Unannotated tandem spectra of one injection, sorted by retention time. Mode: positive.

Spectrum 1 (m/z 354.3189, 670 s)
major (50-100%): 331.303. moderate (15-50%): 77.005,89.042,99.065,131.090,313.290,354.321. minor (0-15%): 75.026,93.042,95.015,97.100,111.063,113.025,114.079,121.070,129.073,135.083,147.086,169.044,181.116,191.022,217.204,254.995,276.239,295.274,332.306,335.281,349.315.

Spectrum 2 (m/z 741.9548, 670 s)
major (50-100%): 184.074. moderate (15-50%): 264.270,603.534. minor (0-15%): 86.097,95.084,123.117,125.000,126.057,138.055,144.065,185.078,186.077,204.087,205.094,263.237,265.269,282.276,290.087,306.274,604.539,630.620,631.617.

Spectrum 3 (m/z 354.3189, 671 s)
major (50-100%): 331.305,354.320. moderate (15-50%): 75.026,89.042,313.294,332.306. minor (0-15%): 77.007,85.049,95.018,97.104,99.047,99.064,100.061,101.045,114.081,117.077,127.152,131.090,184.075,195.208,198.220,230.144,295.282,313.257,332.371,333.310,335.319,349.312.

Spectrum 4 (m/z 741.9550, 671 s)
major (50-100%): 184.074. moderate (15-50%): 264.269,603.530. minor (0-15%): 86.099,125.001,126.056,138.052,144.068,167.032,185.079,186.077,204.089,205.089,252.265,265.272,282.280,290.088,604.537,630.626,631.625,632.628.

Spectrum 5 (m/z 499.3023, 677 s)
major (50-100%): 499.304. moderate (15-50%): 497.278. minor (0-15%): 135.124,145.099,156.996,163.072,165.090,190.078,195.107,213.121,233.158,236.113,247.178,256.043,267.275,271.174,289.247,357.164,393.272,405.267,407.416,421.262,436.415,439.362,458.902,460.039,473.126,497.352.

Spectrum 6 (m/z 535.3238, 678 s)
major (50-100%): 535.325. minor (0-15%): 133.067,174.980,181.085,184.075,192.782,207.032,235.069,241.072,279.156,280.161,282.273,303.067,305.207,372.792,390.217,417.270,421.229,478.347,479.260,480.255,483.744,498.429,503.743,519.438,532.304,533.243,533.287.

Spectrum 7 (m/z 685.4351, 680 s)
major (50-100%): 685.440. minor (0-15%): 87.103,124.998,175.109,177.120,181.082,184.074,189.163,197.070,223.064,248.986,258.202,268.968,269.798,297.129,310.185,313.270,324.139,330.161,339.185,359.023,394.306,414.256,551.327,635.876,683.093,683.441,683.763.

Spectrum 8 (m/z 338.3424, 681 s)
major (50-100%): 338.340. moderate (15-50%): 83.088,109.101,135.124,303.300,321.314. minor (0-15%): 85.065,97.064,99.120,100.079,109.064,124.113,125.131,127.162,137.058,146.103,149.138,151.156,170.198,178.169,184.171,186.187,195.175,197.189,205.087,296.291,301.290,319.299.

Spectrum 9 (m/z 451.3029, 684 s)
major (50-100%): 451.303. moderate (15-50%): 449.287. minor (0-15%): 109.100,115.076,140.063,145.108,148.974,153.164,154.091,163.013,181.016,184.071,206.002,209.081,221.060,237.113,337.146,339.175,359.176,403.359,405.201,415.360,418.290,419.216,419.247,428.726,433.199,449.179.

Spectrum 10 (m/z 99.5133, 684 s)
major (50-100%): 97.011,98.010. moderate (15-50%): 89.003. minor (0-15%): 78.999.

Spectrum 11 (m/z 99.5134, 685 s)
major (50-100%): 97.010. moderate (15-50%): 79.001,88.008,89.003,98.008. minor (0-15%): 79.024.

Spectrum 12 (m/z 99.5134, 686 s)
major (50-100%): 88.005,97.010,98.008. moderate (15-50%): 89.001.

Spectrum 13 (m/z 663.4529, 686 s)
major (50-100%): 495.264,663.452. moderate (15-50%): 251.047,327.075,383.141,439.204,496.271,551.330,607.394,608.390. minor (0-15%): 138.010,184.073,185.080,196.107,247.242,295.116,307.113,310.289,328.087,384.137,440.208,497.271,524.649,552.338,643.886,660.501,661.302,661.392.

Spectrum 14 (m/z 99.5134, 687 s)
major (50-100%): 97.011. moderate (15-50%): 79.000,79.057.

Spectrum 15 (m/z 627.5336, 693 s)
major (50-100%): 184.073,627.542. moderate (15-50%): 119.084,121.015,284.075. minor (0-15%): 85.105,93.069,109.100,123.043,139.026,185.092,195.103,221.121,225.089,227.184,239.067,260.076,281.100,282.062,298.084,300.075,331.164,341.315,343.318,364.204,400.779,511.254,623.353.

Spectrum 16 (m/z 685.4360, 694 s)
major (50-100%): 685.435. minor (0-15%): 81.071,99.081,112.019,136.126,174.994,175.126,184.075,233.184,240.168,251.134,271.108,328.072,336.143,353.282,354.284,383.154,383.469,395.180,439.207,482.314,507.353,568.368,665.471,668.234,682.481,683.271,683.316.

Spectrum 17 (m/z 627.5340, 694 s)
major (50-100%): 627.540. moderate (15-50%): 91.054,118.091,121.102,155.016,184.069,223.057,321.200,341.317,371.092,393.977,492.354,567.361,625.346,625.394. minor (0-15%): 108.092,136.085,137.009,140.073,174.136,189.160,192.149,225.078,251.129,372.107,373.091,377.305,485.334.

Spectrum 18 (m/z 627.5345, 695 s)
major (50-100%): 627.537. moderate (15-50%): 85.101,122.017,133.089,153.007,184.071,185.134,187.152,214.147,243.152,287.189,299.933,579.452,607.367,624.319,625.324. minor (0-15%): 89.055,95.087,119.090,125.100,185.080,195.037,217.011,270.279,332.040,372.108,560.812,625.372.

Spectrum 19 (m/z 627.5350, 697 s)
major (50-100%): 627.534. moderate (15-50%): 137.007,147.114,165.093,184.073,197.083,283.222,320.181,341.311,353.780,624.633,625.328,625.591. minor (0-15%): 95.046,109.102,119.073,121.021,123.041,137.136,229.047,252.114,279.157,287.143,338.198,379.714,577.642,625.389,626.025.

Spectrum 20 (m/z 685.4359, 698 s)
major (50-100%): 685.435. minor (0-15%): 125.001,129.097,137.054,184.078,238.013,524.893,665.450,669.831,683.352,683.541.

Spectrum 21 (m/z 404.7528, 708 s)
major (50-100%): 184.074. moderate (15-50%): 262.251,264.274,331.218,396.245,398.340. minor (0-15%): 81.071,104.109,113.057,124.998,146.986,154.965,193.093,194.055,199.038,203.021,207.071,241.074,245.104,275.270,313.212,332.217,337.158,353.664,361.191,391.212,402.339,403.198.

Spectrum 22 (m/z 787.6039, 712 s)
major (50-100%): 184.074. minor (0-15%): 86.097,125.000,146.982,185.077,783.571,784.582,785.588,787.604.

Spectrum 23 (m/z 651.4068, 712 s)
major (50-100%): 651.408. minor (0-15%): 97.064,101.062,179.071,184.073,199.027,224.099,233.165,233.192,259.227,362.309,378.300,481.211,521.281,569.315,581.324,582.305,595.341,596.352,596.388,597.261,614.489,627.055,647.643,648.412,648.508,648.956,649.393.

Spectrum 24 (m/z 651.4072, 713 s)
major (50-100%): 651.410. moderate (15-50%): 649.396. minor (0-15%): 89.059,133.100,162.992,177.114,179.185,184.051,184.072,193.192,271.114,315.142,375.166,385.266,418.279,444.384,466.993,476.273,499.251,538.273,581.273,595.334,597.361,640.264,648.426,648.467,648.937,649.657.

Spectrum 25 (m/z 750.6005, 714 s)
major (50-100%): 184.075. moderate (15-50%): 750.595. minor (0-15%): 86.098,125.002,146.981,166.065,184.115,185.078,186.074,361.276,362.276,478.329,551.492,573.480,746.594,747.604,748.590.

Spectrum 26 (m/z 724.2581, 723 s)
major (50-100%): 683.234. moderate (15-50%): 184.074,667.203,684.237,685.228,686.232. minor (0-15%): 86.098,223.053,226.954,271.076,283.073,293.004,319.146,333.030,349.064,359.045,361.052,399.078,415.110,417.108,551.340,627.171,668.201,669.196,670.204,687.244,720.592,724.260.

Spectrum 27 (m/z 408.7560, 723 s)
major (50-100%): 184.074. moderate (15-50%): 86.097,264.269,354.198. minor (0-15%): 102.094,131.002,144.997,157.019,163.019,170.995,174.991,175.995,181.057,185.012,185.054,185.077,187.008,191.007,195.932,199.028,201.022,213.040,217.036,219.036,265.273,337.172,341.189,357.189.

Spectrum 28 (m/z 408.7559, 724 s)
major (50-100%): 184.075,264.270. moderate (15-50%): 86.097,124.999,187.007,189.004,199.026,357.194,360.188. minor (0-15%): 112.992,153.021,155.018,157.018,163.020,170.991,174.146,181.028,185.015,191.001,203.021,241.069,265.271,277.075,297.136,337.176,339.181,354.199,359.187.

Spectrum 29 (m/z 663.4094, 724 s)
major (50-100%): 663.405. moderate (15-50%): 184.075,439.212,495.259,496.268,607.347,607.391,608.352. minor (0-15%): 184.039,189.091,200.016,212.999,215.146,227.024,231.214,251.042,259.165,280.139,307.106,327.066,383.143,385.189,441.219,477.209,478.335,553.318,660.937,661.454.

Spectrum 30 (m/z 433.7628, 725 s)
major (50-100%): 125.000,184.073. moderate (15-50%): 86.097,140.985,146.987,163.017,167.013,184.986,189.008,200.998,223.026,229.039,238.105,264.268,359.173,361.172,427.806. minor (0-15%): 109.100,119.095,141.022,177.004,185.013,188.008,188.985,225.040,233.070,278.040,425.282.

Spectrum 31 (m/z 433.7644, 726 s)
major (50-100%): 184.073. moderate (15-50%): 86.098,125.003,163.014,180.977,189.011,193.031,203.022. minor (0-15%): 85.102,140.984,149.000,169.017,182.003,185.080,194.994,207.058,223.062,227.023,229.035,233.081,263.062,267.085,269.072,277.079,281.115,333.172,361.189,419.257.

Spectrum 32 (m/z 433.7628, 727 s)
major (50-100%): 184.073. moderate (15-50%): 86.097,140.983,151.009,163.018,166.067,185.012,243.032,323.303,358.163,361.167,362.171,363.168. minor (0-15%): 155.012,172.992,174.993,183.017,186.079,191.001,199.007,247.237,285.191,296.018,301.123,349.198,353.157,365.201,426.793.

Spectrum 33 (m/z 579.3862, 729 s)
major (50-100%): 579.386. moderate (15-50%): 467.257,577.383. minor (0-15%): 81.071,104.110,125.097,138.055,184.073,187.026,216.995,256.033,264.269,273.169,311.081,315.136,319.155,332.198,358.190,411.211,465.249,468.259,478.334,480.328,536.590,546.145,552.315,558.411,576.381.

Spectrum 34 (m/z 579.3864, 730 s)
major (50-100%): 579.387. moderate (15-50%): 577.369. minor (0-15%): 95.087,99.116,117.069,184.077,189.166,209.907,224.982,240.050,249.113,265.203,279.237,285.010,331.286,339.181,372.806,395.172,424.074,428.080,457.203,465.256,467.255,506.352,523.317,535.367,554.038,572.258.

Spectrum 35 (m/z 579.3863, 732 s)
major (50-100%): 577.374,579.388. moderate (15-50%): 184.074. minor (0-15%): 95.091,151.113,172.969,205.049,227.903,251.125,269.961,277.103,354.343,357.164,370.357,375.201,391.175,465.253,467.246,480.263,522.311,523.330,534.319,543.471,544.478,564.381,576.183,576.494,577.527.

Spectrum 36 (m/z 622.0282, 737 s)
major (50-100%): 622.029. minor (0-15%): 142.999,151.088,157.027,204.970,205.992,206.969,212.914,221.982,227.928,228.913,245.932,269.044,287.946,289.935,290.013,311.949,312.945,351.962,375.321,413.975,476.000,477.988,540.009,565.091,597.548,612.367,619.401.

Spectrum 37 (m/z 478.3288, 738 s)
major (50-100%): 478.328. minor (0-15%): 85.104,104.108,113.061,113.125,125.136,154.004,159.117,164.984,204.008,206.112,210.958,213.039,227.052,243.093,250.154,253.033,339.913,352.226,363.169,366.196,380.911,428.789,442.221,466.216,466.695,475.251,476.356.

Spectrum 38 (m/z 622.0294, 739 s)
major (50-100%): 622.028. moderate (15-50%): 540.005. minor (0-15%): 125.001,184.076,206.972,225.932,227.934,228.912,232.926,243.940,245.941,247.936,248.918,267.943,285.952,286.939,290.933,309.953,311.943,351.960,352.941,393.967,457.989,475.990,477.992,558.017,619.402,620.428.

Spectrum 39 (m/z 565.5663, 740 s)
major (50-100%): 282.279,310.311,565.566. moderate (15-50%): 281.298,283.283,299.310,311.315. minor (0-15%): 95.085,181.049,187.083,209.080,210.160,222.139,253.070,276.870,281.135,300.306,309.139,309.328,312.315,317.130,327.341,384.213,408.777,437.287,478.326,549.526,563.492.

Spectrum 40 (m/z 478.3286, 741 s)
major (50-100%): 478.326. moderate (15-50%): 184.074. minor (0-15%): 107.086,120.968,124.999,155.013,163.014,192.193,192.936,207.106,233.955,259.709,265.833,281.131,297.132,321.245,355.913,364.174,365.165,376.134,407.238,419.251,422.796,442.275,443.113,457.705,462.790,476.407.

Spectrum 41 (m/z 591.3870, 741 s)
major (50-100%): 588.553,591.389. minor (0-15%): 111.117,113.095,135.083,144.080,184.075,203.000,209.092,221.141,227.086,233.087,250.250,253.217,262.256,369.206,373.207,450.270,479.262,533.399,536.334,557.511,579.536,587.550,588.276,589.389,589.566,589.805.

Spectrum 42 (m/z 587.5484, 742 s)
major (50-100%): 587.550. minor (0-15%): 85.033,117.962,145.087,181.049,184.074,199.003,217.036,227.068,235.063,290.040,297.286,309.132,313.128,324.189,330.060,393.197,423.207,447.281,459.430,495.443,510.293,535.314,580.361,580.432,581.087,584.370,585.482.

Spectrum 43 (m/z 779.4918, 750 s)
major (50-100%): 184.074. moderate (15-50%): 146.982,779.490. minor (0-15%): 86.098,125.001,137.132,185.078,575.501,577.518,578.520,597.481,599.500,600.503,641.587,723.487,724.491,776.523,776.565,776.613,777.475.

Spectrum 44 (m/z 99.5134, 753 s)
major (50-100%): 88.006,97.011,98.006. moderate (15-50%): 79.001,79.999,89.000. minor (0-15%): 92.950.

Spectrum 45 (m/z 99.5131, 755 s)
major (50-100%): 88.006. moderate (15-50%): 98.008. minor (0-15%): 89.001,97.009.

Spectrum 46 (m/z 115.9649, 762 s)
major (50-100%): 115.965. moderate (15-50%): 92.946. minor (0-15%): 74.970,75.938,87.938,89.037.

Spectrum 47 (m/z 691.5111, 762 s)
major (50-100%): 184.073,691.512. moderate (15-50%): 689.566. minor (0-15%): 125.000,185.074,233.201,241.074,250.252,295.147,383.331,551.510,577.373,675.613,689.483.

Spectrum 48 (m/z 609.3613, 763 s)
major (50-100%): 609.362. minor (0-15%): 81.069,104.108,139.051,140.041,155.113,179.004,184.073,223.059,242.108,252.269,281.099,283.871,324.296,333.166,364.230,372.101,483.957,506.382,563.363,563.568,590.589,606.336,606.381,606.461,606.683,607.286,607.406.

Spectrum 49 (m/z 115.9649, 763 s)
major (50-100%): 115.964. minor (0-15%): 76.933,92.950,97.936,97.955,102.942.

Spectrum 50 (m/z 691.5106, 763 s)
major (50-100%): 184.074,691.511. moderate (15-50%): 689.556. minor (0-15%): 85.105,95.087,125.001,163.124,185.077,186.078,310.035,579.403,580.397,689.371,689.492.

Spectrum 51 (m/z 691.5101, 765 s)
major (50-100%): 184.073,691.512. moderate (15-50%): 689.561. minor (0-15%): 86.099,125.001,185.074,244.114,281.054,293.131,383.331,505.314,579.395,689.502.

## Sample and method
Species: Mus musculus
MS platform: maXis 4G
This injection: setting: specific-pathogen-free; dose: undiluted; material: portal vein blood plasma; extract: methanol
Dataset: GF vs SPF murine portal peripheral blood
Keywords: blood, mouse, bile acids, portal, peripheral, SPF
